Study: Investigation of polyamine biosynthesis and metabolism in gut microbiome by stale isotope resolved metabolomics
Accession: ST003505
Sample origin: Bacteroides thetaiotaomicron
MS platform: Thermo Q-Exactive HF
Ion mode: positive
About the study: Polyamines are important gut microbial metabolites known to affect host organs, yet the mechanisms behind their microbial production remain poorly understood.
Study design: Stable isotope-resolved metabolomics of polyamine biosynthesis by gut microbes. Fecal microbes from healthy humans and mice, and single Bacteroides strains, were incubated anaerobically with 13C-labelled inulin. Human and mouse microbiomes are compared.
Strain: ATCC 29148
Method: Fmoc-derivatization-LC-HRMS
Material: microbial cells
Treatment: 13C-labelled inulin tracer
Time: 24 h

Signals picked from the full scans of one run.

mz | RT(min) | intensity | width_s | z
547.2594 | 10.90 | 1.8e6 | 2 | -
415.2116 | 10.90 | 1.7e6 | 2 | -
164.0707 | 10.90 | 1.6e6 | 4 | -
207.5432 | 10.90 | 1.3e6 | 19 | 2
388.1544 | 10.90 | 1.3e6 | 4 | -
188.0707 | 10.90 | 1.3e6 | 2 | -
379.1328 | 10.90 | 9.4e5 | 2 | -
341.1861 | 10.91 | 9.7e5 | 11 | -
367.1653 | 10.92 | 8.8e5 | 8 | 1
315.1016 | 10.93 | 2.4e6 | 5 | 2
455.3521 | 10.94 | 1.7e6 | 8 | -
634.3182 | 10.94 | 1.3e6 | 12 | 1
350.1729 | 10.94 | 8.6e5 | 8 | 1
118.0654 | 10.95 | 4.2e6 | 3 | -
486.6804 | 10.96 | 1.4e6 | 5 | 2
359.2946 | 10.96 | 7.8e5 | 9 | -
308.1646 | 10.96 | 7.7e5 | 8 | 1
455.1597 | 10.97 | 1.5e6 | 7 | -
471.1336 | 10.97 | 1.1e6 | 6 | 1
632.3119 | 10.98 | 6.7e6 | 12 | -
450.2042 | 10.98 | 1.2e6 | 6 | -
191.5595 | 10.98 | 1.2e6 | 7 | -
760.3162 | 11.00 | 2.1e6 | 9 | 1
658.2589 | 11.00 | 1.4e6 | 9 | 2
610.2223 | 11.00 | 9.7e5 | 8 | -
433.1779 | 11.01 | 6.4e6 | 7 | 1
369.1810 | 11.01 | 6.3e6 | 7 | 1
618.2962 | 11.01 | 5.3e6 | 7 | 1
535.2184 | 11.01 | 4.2e6 | 11 | 2
633.3153 | 11.01 | 3.6e6 | 12 | -
613.2311 | 11.01 | 2.7e6 | 9 | 1
608.2755 | 11.01 | 2.4e6 | 8 | 1
119.0688 | 11.01 | 2.0e6 | 11 | -
166.0929 | 11.01 | 1.9e6 | 8 | -
166.0945 | 11.01 | 1.7e6 | 10 | -
484.4728 | 11.01 | 1.5e6 | 11 | 1
195.0807 | 11.01 | 1.4e6 | 4 | -
395.1604 | 11.01 | 1.2e6 | 8 | -
414.2276 | 11.01 | 1.2e6 | 9 | -
177.0700 | 11.01 | 1.2e6 | 8 | -
521.2071 | 11.01 | 1.1e6 | 8 | -
179.7814 | 11.01 | 9.7e5 | 5 | -
84.0814 | 11.01 | 8.7e5 | 9 | -
622.2336 | 11.01 | 8.6e5 | 4 | -
173.0923 | 11.01 | 8.5e5 | 9 | -
704.3195 | 11.01 | 8.4e5 | 10 | -
325.1913 | 11.01 | 7.6e5 | 14 | -
77.0393 | 11.02 | 1.7e6 | 5 | -
146.0965 | 11.02 | 1.5e6 | 9 | -
76.4792 | 11.02 | 1.1e6 | 7 | -
130.0653 | 11.02 | 1.1e6 | 5 | -
877.8731 | 11.02 | 1.0e6 | 9 | -
178.3938 | 11.02 | 1.0e6 | 3 | -
167.0833 | 11.02 | 9.8e5 | 9 | -
76.4806 | 11.02 | 8.6e5 | 6 | -
200.5457 | 11.02 | 8.2e5 | 11 | -
367.2017 | 11.02 | 8.2e5 | 11 | -
348.2895 | 11.02 | 7.7e5 | 8 | -
698.8079 | 11.03 | 2.2e6 | 9 | 2
76.3677 | 11.03 | 2.1e6 | 6 | -
397.2011 | 11.03 | 2.0e6 | 9 | 1
361.1912 | 11.03 | 1.5e6 | 11 | -
706.2951 | 11.04 | 5.2e6 | 9 | 2
363.6396 | 11.04 | 5.1e6 | 16 | -
122.0967 | 11.04 | 4.1e6 | 9 | 1
428.1170 | 11.04 | 2.3e6 | 16 | 1
76.3691 | 11.04 | 1.5e6 | 6 | -
300.1748 | 11.04 | 1.1e6 | 6 | -
707.7998 | 11.04 | 9.1e5 | 10 | -
709.3038 | 11.04 | 8.6e5 | 7 | -
542.7026 | 11.05 | 3.5e6 | 10 | 2
389.2225 | 11.05 | 1.9e6 | 9 | -
200.0473 | 11.05 | 1.6e6 | 21 | -
878.3754 | 11.05 | 1.6e6 | 8 | 2
547.2592 | 11.05 | 1.6e6 | 8 | -
304.8689 | 11.05 | 1.3e6 | 4 | -
119.0858 | 11.05 | 7.3e5 | 7 | -
370.3316 | 11.06 | 2.2e6 | 10 | -
79.0549 | 11.06 | 1.9e6 | 8 | -
678.2632 | 11.06 | 1.5e6 | 6 | -
703.3165 | 11.06 | 1.3e6 | 11 | -
444.0895 | 11.06 | 1.1e6 | 19 | -
534.7167 | 11.07 | 5.6e6 | 12 | -
714.2814 | 11.07 | 3.5e6 | 8 | 2
707.2985 | 11.07 | 2.6e6 | 9 | -
392.3136 | 11.07 | 2.4e6 | 21 | -
698.3061 | 11.07 | 1.8e6 | 9 | -
166.0797 | 11.07 | 1.4e6 | 8 | -
168.0934 | 11.07 | 1.0e6 | 8 | -
563.1630 | 11.07 | 8.2e5 | 16 | -
424.3654 | 11.07 | 8.1e5 | 10 | -
201.0665 | 11.08 | 2.1e6 | 21 | -
544.2057 | 11.08 | 9.4e5 | 9 | -
85.0766 | 11.10 | 4.4e6 | 5 | -
130.1592 | 11.10 | 3.3e6 | 29 | -
83.0610 | 11.10 | 2.1e6 | 5 | -
110.0716 | 11.10 | 1.4e6 | 10 | -
200.5648 | 11.11 | 7.4e6 | 21 | -
163.0754 | 11.11 | 5.2e6 | 4 | -
372.3473 | 11.11 | 3.3e6 | 8 | 1
423.3622 | 11.11 | 2.3e6 | 12 | -
105.0756 | 11.11 | 1.0e6 | 4 | -
352.3211 | 11.11 | 1.0e6 | 11 | -
394.3294 | 11.12 | 3.2e6 | 8 | 1
354.3366 | 11.12 | 9.7e5 | 8 | -
365.1360 | 11.13 | 2.7e6 | 12 | -
360.1206 | 11.13 | 1.1e6 | 7 | -
166.0798 | 11.13 | 8.1e5 | 4 | -
114.0917 | 11.14 | 2.3e6 | 33 | 1
371.1242 | 11.14 | 1.6e6 | 14 | 2
110.0716 | 11.14 | 1.1e6 | 5 | -
163.0754 | 11.15 | 6.3e6 | 8 | 1
111.0395 | 11.15 | 2.2e6 | 15 | -
199.5456 | 11.16 | 4.2e6 | 22 | -
343.1541 | 11.16 | 1.1e6 | 11 | -
220.0588 | 11.17 | 1.7e6 | 19 | 2
685.4355 | 11.17 | 1.0e6 | 11 | 1
102.0343 | 11.18 | 1.9e6 | 25 | -
234.1278 | 11.18 | 8.7e5 | 8 | 1
296.1647 | 11.20 | 2.6e6 | 9 | 1
118.0866 | 11.21 | 5.8e6 | 13 | -
124.0872 | 11.21 | 1.1e6 | 10 | -
421.3465 | 11.21 | 8.1e5 | 10 | 1
144.9823 | 11.23 | 6.7e6 | 25 | -
439.3572 | 11.23 | 5.3e6 | 10 | 1
410.1752 | 11.23 | 1.2e6 | 9 | 1
85.0766 | 11.27 | 2.3e6 | 2 | -
83.0610 | 11.27 | 1.4e6 | 2 | -
341.1326 | 11.27 | 7.8e5 | 9 | -
346.1459 | 11.29 | 1.2e6 | 8 | 2
92.0374 | 11.30 | 1.4e6 | 143 | -
310.1802 | 11.33 | 3.5e6 | 7 | 1
215.5939 | 11.33 | 1.1e6 | 10 | 2
130.1592 | 11.34 | 2.3e6 | 8 | -
101.0795 | 11.34 | 1.7e6 | 113 | -
83.0610 | 11.34 | 1.5e6 | 2 | -
111.0920 | 11.34 | 8.9e5 | 2 | -
561.2387 | 11.36 | 1.7e6 | 9 | 1
204.0859 | 11.36 | 1.2e6 | 8 | -
165.0700 | 11.37 | 3.3e6 | 9 | 1
85.0766 | 11.38 | 1.5e6 | 5 | -
583.2205 | 11.38 | 1.2e6 | 9 | 1
366.3004 | 11.40 | 1.0e6 | 13 | -
149.0234 | 11.41 | 4.3e6 | 3 | -
111.0395 | 11.41 | 1.9e6 | 18 | -
331.2843 | 11.42 | 1.2e6 | 9 | 1
353.3427 | 11.42 | 9.5e5 | 31 | -
315.2807 | 11.42 | 8.5e5 | 10 | -
556.2234 | 11.43 | 4.8e6 | 9 | 1
85.0766 | 11.43 | 2.4e6 | 3 | -
313.2738 | 11.44 | 1.2e6 | 9 | 1
333.2911 | 11.44 | 1.0e6 | 10 | -
130.0864 | 11.47 | 4.6e6 | 3 | -
362.2255 | 11.47 | 1.2e6 | 8 | -
259.1541 | 11.48 | 1.0e6 | 8 | -
399.1781 | 11.48 | 7.9e5 | 8 | -
85.0766 | 11.49 | 4.5e6 | 3 | -
83.0610 | 11.49 | 2.7e6 | 3 | -
124.0872 | 11.49 | 1.7e6 | 4 | -
110.0716 | 11.49 | 1.3e6 | 4 | -
303.1807 | 11.50 | 6.6e6 | 8 | 1
361.2221 | 11.50 | 6.3e6 | 8 | -
326.1966 | 11.50 | 4.5e6 | 8 | 1
383.2042 | 11.50 | 4.0e6 | 8 | 1
536.3736 | 11.50 | 1.9e6 | 32 | 1
605.2647 | 11.50 | 1.3e6 | 9 | -
482.1964 | 11.50 | 9.8e5 | 8 | -
378.2488 | 11.50 | 9.4e5 | 7 | 1
285.1701 | 11.51 | 3.2e6 | 8 | 1
341.2841 | 11.51 | 2.3e6 | 8 | 1
267.1957 | 11.51 | 8.9e5 | 7 | -
182.0813 | 11.52 | 7.6e6 | 4 | 1
358.3680 | 11.52 | 5.2e6 | 2 | -
360.1594 | 11.52 | 4.7e6 | 4 | 1
120.0810 | 11.52 | 4.1e6 | 6 | 1
338.1388 | 11.52 | 3.3e6 | 4 | 1
415.2114 | 11.52 | 2.0e6 | 3 | 1
388.1544 | 11.52 | 1.8e6 | 4 | 1
160.0605 | 11.52 | 1.6e6 | 4 | -
188.0707 | 11.52 | 1.5e6 | 5 | -
214.2167 | 11.52 | 1.3e6 | 8 | 1
719.3117 | 11.52 | 1.2e6 | 2 | 1
569.2414 | 11.52 | 1.1e6 | 12 | -
164.0707 | 11.52 | 1.0e6 | 4 | -
367.2018 | 11.52 | 1.0e6 | 2 | -
302.0700 | 11.52 | 9.0e5 | 9 | -
249.0870 | 11.52 | 8.7e5 | 9 | -
324.2170 | 11.52 | 8.5e5 | 10 | -
323.2734 | 11.52 | 8.0e5 | 10 | -
210.0763 | 11.52 | 7.5e5 | 3 | -
410.1364 | 11.52 | 7.3e5 | 3 | -
308.1645 | 11.53 | 6.0e6 | 8 | 1
317.1150 | 11.53 | 4.2e6 | 8 | -
167.0340 | 11.53 | 1.1e6 | 7 | -
200.0832 | 11.53 | 9.5e5 | 7 | 2
304.8731 | 11.53 | 9.5e5 | 5 | -
720.5889 | 11.53 | 7.3e5 | 20 | -
663.4537 | 11.54 | 4.7e6 | 15 | 1
437.2086 | 11.54 | 4.7e6 | 6 | 2
121.0287 | 11.54 | 4.4e6 | 8 | 1
